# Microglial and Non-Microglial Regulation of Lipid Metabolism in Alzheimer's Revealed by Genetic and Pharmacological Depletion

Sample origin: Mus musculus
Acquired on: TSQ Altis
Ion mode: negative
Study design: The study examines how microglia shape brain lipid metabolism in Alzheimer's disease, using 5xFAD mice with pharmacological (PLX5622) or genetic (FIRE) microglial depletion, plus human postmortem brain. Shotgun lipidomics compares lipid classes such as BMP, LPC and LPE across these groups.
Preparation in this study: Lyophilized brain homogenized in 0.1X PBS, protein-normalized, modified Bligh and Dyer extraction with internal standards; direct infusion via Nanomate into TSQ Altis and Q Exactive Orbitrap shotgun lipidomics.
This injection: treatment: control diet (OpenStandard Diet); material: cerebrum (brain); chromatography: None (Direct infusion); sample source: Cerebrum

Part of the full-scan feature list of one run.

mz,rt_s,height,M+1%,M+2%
939.2,28,3.6e4,-,-
803.9,28,3.6e4,-,-
855.3,28,3.6e4,-,-
956.5,28,3.3e4,-,-
969.1,28,3.3e4,-,-
950.9,28,3.2e4,-,-
917.2,28,2.9e4,-,-
950.0,28,2.9e4,-,-
979.7,28,2.0e4,-,-
749.6,29,6.7e4,-,-
619.5,29,6.7e4,-,-
635.6,29,6.6e4,-,-
631.8,29,6.4e4,-,-
630.7,29,6.3e4,-,-
688.2,29,6.2e4,69,-
674.8,29,6.1e4,-,-
649.9,29,5.1e4,-,-
736.5,29,5.0e4,-,-
622.6,29,4.9e4,-,-
960.5,29,4.4e4,-,-
977.0,29,4.3e4,-,-
671.4,29,4.2e4,-,-
817.9,29,4.1e4,-,-
900.2,29,4.0e4,-,-
852.3,29,3.7e4,-,-
963.6,29,2.9e4,-,-
996.7,29,2.9e4,-,-
990.1,29,2.8e4,-,-
642.8,30,5.9e4,-,-
753.2,30,5.8e4,-,-
743.5,30,5.7e4,-,-
793.4,30,5.5e4,-,-
800.7,30,5.1e4,-,-
607.9,30,4.9e4,-,-
616.5,30,4.9e4,-,-
677.6,30,4.9e4,-,-
974.4,30,4.6e4,-,-
699.1,30,4.3e4,-,-
720.9,30,3.3e4,-,-
952.6,30,3.3e4,-,-
935.0,30,3.1e4,-,-
995.8,30,2.8e4,-,-
876.7,30,2.8e4,-,-
983.0,30,2.6e4,-,-
697.0,30,7.2e4,-,-
707.4,30,6.9e4,-,-
756.8,30,6.1e4,-,-
690.9,30,5.9e4,-,-
709.3,30,5.7e4,-,-
732.3,30,5.5e4,-,-
771.2,30,5.3e4,-,-
729.8,30,5.3e4,-,-
986.4,30,5.2e4,-,-
890.7,30,4.8e4,-,-
777.3,30,4.7e4,-,-
779.5,30,4.6e4,-,-
781.4,30,4.6e4,-,-
838.6,30,4.5e4,-,-
830.9,30,4.5e4,-,-
754.5,30,4.5e4,-,-
782.2,30,4.1e4,-,-
785.5,30,4.1e4,-,-
936.3,30,3.9e4,-,-
965.6,30,3.8e4,-,-
925.2,30,3.6e4,-,-
782.9,30,3.5e4,-,-
751.2,31,7.5e4,-,-
664.7,31,6.8e4,-,-
727.2,31,6.6e4,-,-
603.9,31,6.6e4,-,-
817.2,31,6.4e4,-,-
627.3,31,5.5e4,-,-
864.3,31,5.3e4,-,-
797.3,31,5.2e4,-,-
959.6,31,4.8e4,-,-
814.8,31,4.5e4,-,-
819.4,31,4.1e4,-,-
766.7,32,1.3e5,-,-
718.6,32,7.1e4,-,-
659.0,32,7.0e4,-,-
720.3,32,6.4e4,-,-
620.4,32,6.3e4,-,-
761.6,32,5.7e4,-,-
883.9,32,5.6e4,-,-
812.5,32,5.5e4,-,-
765.4,32,5.3e4,-,-
785.1,32,4.5e4,-,-
698.6,32,4.5e4,-,-
823.9,32,4.1e4,-,-
741.7,32,3.6e4,-,-
997.7,32,3.2e4,-,-
609.5,33,7.8e4,-,-
862.6,33,7.5e4,-,-
676.7,33,6.5e4,-,-
760.4,33,6.0e4,-,-
769.1,33,5.8e4,-,-
820.8,33,5.1e4,-,-
991.5,33,4.4e4,-,-
965.2,33,4.2e4,-,-
801.1,33,4.1e4,-,-
700.0,33,4.0e4,-,-
969.8,33,4.0e4,-,-
993.6,33,3.9e4,-,-
874.0,33,3.8e4,-,-
921.9,33,3.7e4,-,-
827.5,33,3.6e4,-,-
917.7,33,3.5e4,-,-
980.4,33,3.5e4,-,-
896.8,33,3.0e4,-,-
799.9,33,2.0e4,-,-
942.2,34,7.0e4,-,-
882.3,34,5.9e4,-,-
700.8,34,5.4e4,-,-
780.7,34,5.2e4,-,-
715.2,34,4.9e4,-,-
799.2,34,4.9e4,-,-
646.6,34,4.5e4,-,-
996.3,34,3.9e4,-,-
828.9,34,3.8e4,-,-
866.2,34,3.1e4,-,-
967.5,34,2.5e4,-,-
742.4,34,6.2e4,-,-
607.4,34,6.1e4,-,-
721.2,34,6.1e4,-,-
674.0,34,5.6e4,-,-
604.2,34,5.5e4,-,-
727.9,34,5.3e4,-,-
628.4,34,4.8e4,-,-
745.8,34,4.7e4,-,-
845.8,34,4.5e4,-,-
962.9,34,4.2e4,68,-
813.1,34,4.2e4,-,-
794.0,34,3.9e4,-,-
902.9,34,3.9e4,-,-
868.3,34,3.9e4,-,-
989.2,34,3.8e4,-,-
705.4,34,3.8e4,-,-
850.7,34,3.7e4,-,-
902.2,34,3.7e4,-,-
958.5,34,3.6e4,-,-
918.6,34,3.6e4,-,-
853.7,34,3.5e4,-,-
944.6,34,3.2e4,-,-
995.5,34,3.0e4,-,-
921.4,34,3.0e4,-,-
750.1,35,6.3e4,-,-
915.3,35,6.0e4,-,-
735.1,35,5.7e4,-,-
608.5,35,5.7e4,-,-
720.8,35,5.4e4,-,-
675.5,35,5.4e4,-,-
755.0,35,5.4e4,-,-
906.6,35,5.3e4,89,-
702.4,35,5.3e4,-,-
823.0,35,5.0e4,-,-
712.3,35,4.7e4,-,-
861.4,35,4.7e4,-,-
826.5,35,4.7e4,-,-
806.9,35,4.6e4,-,-
888.0,35,4.5e4,-,-
782.4,35,4.2e4,-,-
977.7,35,3.9e4,95,-
863.3,35,3.9e4,-,-
636.2,35,3.8e4,-,-
819.8,35,3.5e4,-,-
981.1,35,3.4e4,-,-
897.8,35,3.0e4,-,-
970.8,35,2.6e4,-,-
668.5,36,5.0e4,-,-
845.4,36,4.6e4,-,-
825.0,36,4.2e4,-,-
986.9,36,4.1e4,-,-
784.6,36,3.9e4,-,-
935.6,36,3.7e4,-,-
943.1,36,3.3e4,-,-
764.4,37,6.0e4,-,-
638.0,37,5.6e4,-,-
717.9,37,5.6e4,-,-
882.0,37,5.3e4,-,-
692.4,37,5.2e4,-,-
851.9,37,5.2e4,-,-
730.4,37,5.1e4,-,-
786.0,37,5.0e4,-,-
706.6,37,4.6e4,-,-
854.3,37,4.5e4,-,-
800.3,37,4.5e4,-,-
696.3,37,4.5e4,-,-
926.5,37,4.1e4,-,-
908.9,37,3.9e4,-,-
941.0,37,3.9e4,-,-
708.4,38,9.6e4,-,-
620.8,38,8.0e4,-,-
658.5,38,5.8e4,-,-
663.6,38,5.3e4,-,-
719.0,38,5.3e4,-,-
648.2,38,5.1e4,-,-
972.7,38,4.8e4,87,-
666.2,38,4.7e4,-,-
839.1,38,4.6e4,-,-
880.0,38,3.4e4,-,-
